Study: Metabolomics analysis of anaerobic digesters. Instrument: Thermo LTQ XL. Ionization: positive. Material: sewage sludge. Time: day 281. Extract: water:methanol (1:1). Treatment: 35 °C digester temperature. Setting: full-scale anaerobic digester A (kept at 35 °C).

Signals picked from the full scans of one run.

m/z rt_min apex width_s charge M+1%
202.056 14.46 8.1e4 14 1 18
301.008 14.46 7.0e4 21 - -
142.034 14.46 3.5e4 19 - -
124.024 14.46 2.9e4 6 - -
105.042 14.46 2.5e4 8 - -
104.992 14.46 2.3e4 9 - -
167.048 14.46 2.0e4 12 - -
200.013 14.46 1.7e4 14 - -
164.121 14.46 1.5e4 9 - -
143.018 14.46 1.3e4 15 - -
243.287 14.46 1.2e4 38 - -
200.032 14.46 1.1e4 9 - -
131.162 14.46 1.0e4 9 - -
282.013 14.47 8.5e4 27 - -
98.975 14.47 4.7e4 12 - -
240.986 14.47 1.7e4 18 - -
262.980 14.47 1.5e4 17 - -
455.347 14.47 1.2e4 28 - -
256.948 14.49 2.1e4 12 - -
185.021 14.49 1.1e4 45 - -
165.000 14.49 1.0e4 11 - -
166.106 14.50 1.8e5 77 - -
124.024 14.50 2.2e4 4 - -
185.058 14.50 2.0e4 15 - -
155.154 14.50 9.9e3 20 - -
124.087 14.50 9.0e3 4 - -
368.104 14.50 7.8e3 4 - -
184.064 14.52 9.7e3 17 - -
139.992 14.52 9.2e3 8 - -
166.051 14.53 2.0e4 17 - -
326.067 14.53 1.2e4 5 - -
568.332 14.55 1.3e4 12 - -
162.989 14.55 1.0e4 10 - -
60.057 14.55 1.0e4 7 - -
83.060 14.55 8.6e3 12 - -
98.975 14.56 3.3e4 4 - -
325.073 14.56 2.0e4 28 - -
256.952 14.56 1.4e4 16 - -
288.117 14.56 1.2e4 30 - -
178.125 14.58 3.4e4 29 - -
286.108 14.58 1.5e4 13 - -
256.957 14.58 9.4e3 10 - -
391.284 14.59 1.3e4 6 - -
153.089 14.59 1.2e4 10 - -
268.103 14.59 1.0e4 5 - -
123.091 14.61 3.7e5 8 - -
164.106 14.61 8.2e4 5 - -
307.488 14.61 2.1e4 5 - -
104.992 14.61 2.0e4 15 - -
165.107 14.61 1.8e4 57 - -
326.067 14.61 1.2e4 4 - -
200.018 14.62 4.4e4 17 - -
200.006 14.62 8.3e3 4 - -
158.012 14.64 3.6e5 20 - -
201.026 14.64 2.6e5 47 - -
98.975 14.64 6.5e4 4 - -
200.042 14.65 2.0e4 4 - -
98.000 14.65 8.0e3 5 - -
104.107 14.67 2.0e4 14 - -
219.013 14.67 1.2e4 9 - -
157.997 14.67 1.0e4 23 - -
286.120 14.67 1.0e4 12 - -
218.037 14.67 9.5e3 8 - -
459.351 14.67 7.8e3 10 - -
166.113 14.68 1.7e4 48 - -
107.031 14.68 1.4e4 11 - -
86.517 14.68 1.3e4 8 - -
185.021 14.68 1.3e4 26 - -
200.009 14.68 1.2e4 16 - -
496.955 14.68 1.1e4 14 - -
320.523 14.68 1.0e4 7 - -
330.336 14.68 8.5e3 5 - -
256.964 14.70 3.1e5 46 1 5
474.974 14.70 3.5e4 50 - -
200.042 14.70 2.8e4 35 - -
208.557 14.70 2.2e4 10 - -
105.042 14.70 1.7e4 13 - -
162.989 14.70 1.2e4 18 - -
196.955 14.70 1.2e4 4 - -
221.022 14.70 8.9e3 15 - -
165.109 14.71 3.1e5 8 1 4
204.015 14.71 6.8e4 65 - -
191.022 14.71 1.8e4 26 - -
123.091 14.72 3.5e5 8 - -
414.953 14.72 8.0e4 25 - -
338.967 14.72 7.5e4 67 - -
241.049 14.72 5.5e4 94 - -
98.975 14.72 5.5e4 8 - -
277.477 14.72 3.3e4 8 - -
223.010 14.72 1.6e4 36 - -
201.020 14.72 1.6e4 45 - -
365.969 14.72 1.2e4 11 - -
194.704 14.72 9.8e3 43 - -
303.068 14.72 8.7e3 16 - -
260.044 14.74 1.9e5 78 - -
354.941 14.74 1.3e5 90 - -
256.973 14.74 1.1e5 162 - -
435.250 14.74 2.4e4 22 - -
301.984 14.74 1.9e4 12 - -
572.942 14.74 1.8e4 14 - -
177.006 14.74 1.7e4 57 - -
166.051 14.74 1.1e4 4 - -
212.087 14.74 9.6e3 11 - -
163.132 14.74 8.6e3 10 - -
435.466 14.74 8.2e3 9 - -
241.528 14.75 2.9e4 9 - -
262.042 14.75 1.8e4 6 - -
256.951 14.75 1.7e4 8 - -
143.994 14.75 1.6e4 15 - -
139.986 14.75 1.0e4 20 - -
258.971 14.75 9.7e3 21 - -
81.987 14.77 5.7e4 54 - -
200.945 14.77 8.4e3 11 - -
168.122 14.77 8.4e3 6 - -
166.106 14.78 1.7e5 16 - -
200.019 14.78 5.8e4 23 - -
377.006 14.78 4.7e4 51 - -
243.287 14.78 1.1e4 12 - -
203.031 14.78 8.4e3 20 - -
200.026 14.80 5.2e4 17 - -
356.472 14.80 2.2e4 23 - -
139.989 14.80 1.2e4 15 - -
200.035 14.80 1.2e4 24 - -
218.974 14.80 1.0e4 5 - -
164.079 14.81 2.0e4 41 - -
240.015 14.81 1.7e4 32 - -
86.517 14.81 1.3e4 10 - -
192.544 14.81 1.3e4 24 - -
259.060 14.81 1.3e4 61 - -
158.984 14.83 2.0e4 8 - -
163.968 14.83 7.7e3 13 - -
358.012 14.84 2.8e4 52 - -
158.985 14.84 2.6e4 9 - -
164.140 14.84 2.0e4 27 - -
98.965 14.84 1.3e4 13 - -
200.063 14.84 1.1e4 24 - -
452.918 14.84 9.6e3 8 - -
611.354 14.86 1.2e4 43 - -
279.038 14.86 1.0e4 4 - -
98.975 14.87 8.0e4 7 - -
90.525 14.87 3.9e4 6 - -
317.989 14.87 3.3e4 24 - -
237.978 14.87 3.1e4 116 - -
268.097 14.87 2.8e4 5 - -
146.093 14.87 2.3e4 9 - -
80.993 14.87 1.5e4 19 - -
480.280 14.87 1.2e4 59 - -
198.483 14.87 1.2e4 8 - -
159.015 14.87 1.2e4 15 - -
164.107 14.89 6.9e4 8 - -
316.001 14.89 6.6e4 63 1 11
200.018 14.89 4.6e4 8 - -
182.031 14.89 4.1e4 39 - -
81.520 14.89 4.0e4 21 - -
220.021 14.89 3.8e4 85 - -
202.027 14.89 2.7e4 58 - -
114.091 14.89 1.5e4 14 - -
219.013 14.89 1.4e4 11 - -
185.048 14.89 1.1e4 5 - -
324.060 14.89 1.0e4 4 - -
414.936 14.89 9.5e3 16 - -
166.106 14.90 1.6e5 20 - -
307.488 14.90 2.6e4 25 - -
228.493 14.90 1.2e4 20 - -
391.224 14.90 1.2e4 19 - -
219.022 14.90 9.3e3 12 - -
99.531 14.90 9.1e3 15 - -
217.049 14.92 5.9e4 74 - -
455.347 14.92 1.7e4 10 - -
302.305 14.92 1.1e4 10 - -
155.154 14.92 1.1e4 11 - -
398.976 14.93 9.9e3 6 - -
166.116 14.93 9.3e3 10 - -
205.019 14.93 8.6e3 13 - -
207.488 14.95 9.8e3 10 - -
98.975 14.96 5.9e4 10 - -
320.978 14.96 2.1e4 13 - -
200.032 14.96 2.0e4 27 - -
288.117 14.96 1.1e4 17 - -
356.940 14.96 1.1e4 6 - -
180.978 14.98 1.7e5 46 - -
256.948 14.98 2.2e4 13 - -
150.094 14.98 1.4e4 22 - -
158.001 14.98 1.3e4 14 - -
192.052 14.98 1.3e4 14 - -
200.105 14.98 1.3e4 67 - -
415.956 14.98 1.0e4 8 - -
83.060 14.98 8.2e3 17 - -
131.162 14.98 7.9e3 7 - -
147.112 14.99 1.5e4 7 - -
164.106 15.01 5.8e4 5 - -
158.985 15.01 2.8e4 14 - -
298.994 15.01 2.6e4 44 - -
105.042 15.01 1.3e4 10 - -
139.993 15.01 1.2e4 4 - -
286.483 15.01 1.2e4 9 - -
279.038 15.01 9.9e3 7 - -
183.047 15.02 3.0e4 32 - -
102.033 15.02 1.7e4 17 - -
199.941 15.02 1.2e4 84 - -
200.028 15.03 4.3e4 7 - -
222.026 15.03 1.5e4 23 - -
200.018 15.05 5.0e4 4 - -
90.525 15.05 2.2e4 39 - -
167.110 15.05 1.2e4 11 - -
200.035 15.05 1.1e4 20 - -
181.025 15.05 1.1e4 12 - -
286.107 15.05 9.4e3 6 - -
59.061 15.06 2.6e4 4 - -
200.032 15.06 2.3e4 27 - -
80.993 15.06 1.9e4 7 - -
243.287 15.06 9.0e3 6 - -
165.109 15.08 2.9e5 11 - -
218.996 15.08 3.2e4 44 - -
262.981 15.08 1.6e4 67 - -
202.018 15.09 2.5e4 11 - -
104.992 15.09 2.0e4 11 - -
105.042 15.09 1.8e4 11 - -
82.026 15.09 1.4e4 14 - -
260.957 15.09 1.3e4 24 - -
157.997 15.09 9.3e3 16 - -
411.321 15.09 9.0e3 7 - -
98.000 15.09 9.0e3 18 - -
141.005 15.11 2.2e4 22 - -
124.086 15.11 1.3e4 7 - -
192.052 15.11 1.2e4 10 - -
436.945 15.11 1.2e4 11 - -
590.423 15.11 8.2e3 10 - -
256.939 15.11 8.1e3 13 - -
193.143 15.12 1.1e4 28 - -
415.957 15.12 9.3e3 8 - -
146.094 15.15 2.5e4 9 - -
256.946 15.15 1.6e4 47 - -
268.102 15.15 1.3e4 33 - -
60.057 15.15 9.2e3 18 - -
255.989 15.17 2.9e4 18 - -
198.950 15.17 2.4e4 18 - -
326.068 15.17 1.5e4 5 - -
204.995 15.17 8.2e3 15 - -
198.483 15.17 7.7e3 4 - -
200.019 15.18 5.9e4 13 - -
117.113 15.18 2.1e4 35 - -
164.121 15.18 1.4e4 10 - -
164.098 15.18 1.3e4 5 - -
86.517 15.18 1.2e4 5 - -
296.927 15.18 8.9e3 11 - -
98.975 15.20 5.3e4 10 - -
166.114 15.20 1.6e4 17 - -
524.305 15.20 1.2e4 9 - -
98.965 15.20 7.9e3 23 - -
365.970 15.21 1.2e4 10 - -
219.013 15.21 1.1e4 25 - -
158.985 15.23 2.8e4 10 - -
124.094 15.23 2.8e4 11 - -
256.951 15.23 1.8e4 20 - -
200.010 15.23 1.3e4 4 - -
221.021 15.23 1.1e4 9 - -
207.159 15.23 1.0e4 7 - -
200.007 15.23 8.1e3 7 - -
168.122 15.23 8.1e3 6 - -
158.012 15.24 3.2e5 4 - -
139.990 15.24 1.3e4 35 - -
167.110 15.24 9.4e3 12 - -
256.957 15.24 8.2e3 12 - -
139.987 15.26 1.4e4 32 - -
96.921 15.26 9.3e3 12 - -
130.059 15.26 8.1e3 9 - -
101.071 15.27 4.8e4 12 - -
572.941 15.27 1.5e4 14 - -
355.944 15.27 1.1e4 35 - -
262.041 15.27 9.2e3 16 - -
258.971 15.27 8.4e3 9 - -
512.929 15.29 1.2e4 60 - -
306.263 15.29 1.1e4 18 - -
66.149 15.29 1.1e4 100 - -
356.939 15.29 9.7e3 18 - -
98.975 15.30 5.3e4 5 - -
391.284 15.30 9.9e3 8 - -
158.012 15.32 3.5e5 6 - -
256.939 15.32 1.6e4 8 - -
256.955 15.33 9.8e3 18 - -
81.987 15.34 6.1e4 11 - -
286.119 15.34 2.4e4 16 - -
242.087 15.34 2.0e4 27 - -
204.995 15.34 1.4e4 7 - -
199.001 15.34 1.1e4 59 - -
107.030 15.36 1.2e4 4 - -
166.116 15.36 9.0e3 17 - -
200.012 15.37 2.0e4 12 - -
200.034 15.37 1.2e4 16 - -
243.287 15.37 1.1e4 43 - -
358.367 15.37 1.0e4 12 - -
60.057 15.37 9.0e3 5 - -
287.116 15.39 7.4e4 4 - -
200.018 15.39 5.4e4 18 - -
80.993 15.39 1.4e4 21 - -
158.012 15.40 3.2e5 28 - -
86.517 15.40 9.0e3 8 - -
219.021 15.42 1.3e4 8 - -
81.987 15.43 5.8e4 22 - -
158.981 15.43 1.2e4 23 - -
83.060 15.43 1.2e4 20 - -
391.224 15.43 1.1e4 11 - -
228.493 15.43 1.1e4 6 - -
458.350 15.45 1.2e4 18 - -
196.952 15.46 4.0e5 7 - -
165.109 15.46 2.4e5 38 1 7
286.106 15.46 1.2e4 5 - -
186.042 15.46 8.3e3 10 - -
200.945 15.46 8.2e3 12 - -
104.107 15.48 2.2e4 36 - -
139.991 15.48 1.7e4 33 - -
326.066 15.48 1.5e4 59 - -
185.021 15.48 1.1e4 14 - -
218.149 15.48 1.1e4 14 - -
256.939 15.48 1.0e4 15 - -
262.042 15.48 8.3e3 8 - -
365.157 15.48 8.0e3 5 - -
200.014 15.49 1.5e4 29 - -
88.075 15.51 1.1e5 304 - -
197.955 15.51 1.7e4 90 - -
164.140 15.51 1.6e4 16 - -
268.102 15.51 1.1e4 13 - -
239.106 15.51 9.2e3 12 - -
198.483 15.51 7.8e3 7 - -
204.141 15.52 1.4e4 74 - -
114.091 15.52 1.4e4 12 - -
60.057 15.52 1.1e4 24 - -
222.026 15.52 1.0e4 30 - -
167.110 15.52 9.1e3 35 - -
165.965 15.52 8.7e3 13 - -
201.020 15.54 1.4e4 12 - -
79.990 15.54 1.2e4 9 - -
101.070 15.55 5.7e4 40 - -
274.273 15.55 1.6e4 45 - -
306.263 15.55 1.2e4 8 - -
98.975 15.57 4.2e4 13 - -
325.072 15.57 1.5e4 13 - -
200.063 15.57 8.2e3 13 - -
170.128 15.58 2.4e4 27 - -
200.031 15.58 1.5e4 22 - -
411.320 15.58 1.1e4 19 - -
358.933 15.58 8.7e3 9 - -
162.989 15.58 8.1e3 9 - -
294.929 15.60 4.4e4 117 - -
200.009 15.60 1.4e4 7 - -
261.047 15.60 1.2e4 23 - -
98.000 15.60 8.4e3 35 - -
77.071 15.61 2.1e4 36 - -
164.140 15.61 1.3e4 8 - -
124.086 15.61 8.0e3 9 - -
320.978 15.63 1.2e4 30 - -
194.709 15.63 9.5e3 45 - -
81.520 15.64 1.9e4 19 - -
164.079 15.64 1.4e4 34 - -
155.154 15.64 1.1e4 20 - -
286.118 15.66 1.8e4 19 - -
80.993 15.66 1.4e4 9 - -
197.960 15.66 9.3e3 9 - -
172.907 15.66 8.5e3 7 - -
611.354 15.67 1.8e4 23 - -
455.347 15.67 1.6e4 21 - -
321.130 15.67 9.7e3 4 - -
218.996 15.69 2.9e4 17 - -
138.938 15.69 2.1e4 38 - -
287.116 15.70 7.2e4 20 1 14
146.099 15.70 1.1e4 36 - -
282.013 15.70 1.1e4 4 - -
96.921 15.70 9.9e3 32 - -
479.276 15.71 3.9e4 135 1 35
198.950 15.71 2.1e4 17 - -
219.013 15.71 1.2e4 6 - -
118.086 15.74 3.2e4 20 - -
306.263 15.74 1.2e4 6 - -
177.006 15.76 1.0e4 14 - -
162.989 15.76 9.1e3 6 - -
159.015 15.76 8.6e3 13 - -
158.986 15.77 2.4e4 6 - -
117.113 15.77 1.4e4 11 - -
572.941 15.77 1.1e4 10 - -
330.336 15.77 1.1e4 13 - -
157.996 15.77 8.8e3 7 - -
268.102 15.79 9.9e3 6 - -
228.001 15.79 9.5e3 22 - -
287.116 15.80 5.5e4 7 - -
523.301 15.80 3.9e4 59 - -
164.116 15.80 2.4e4 7 - -
168.122 15.80 1.3e4 12 - -
164.099 15.80 1.1e4 19 - -
200.009 15.80 1.1e4 14 - -
436.252 15.80 9.7e3 6 - -
124.086 15.80 9.4e3 19 - -
279.158 15.82 2.5e4 32 - -
146.093 15.82 2.3e4 12 - -
200.014 15.82 1.7e4 28 - -
452.919 15.82 1.1e4 7 - -
455.350 15.83 1.5e4 5 - -
185.021 15.83 1.2e4 22 - -
158.980 15.83 1.1e4 17 - -
218.974 15.83 8.8e3 10 - -
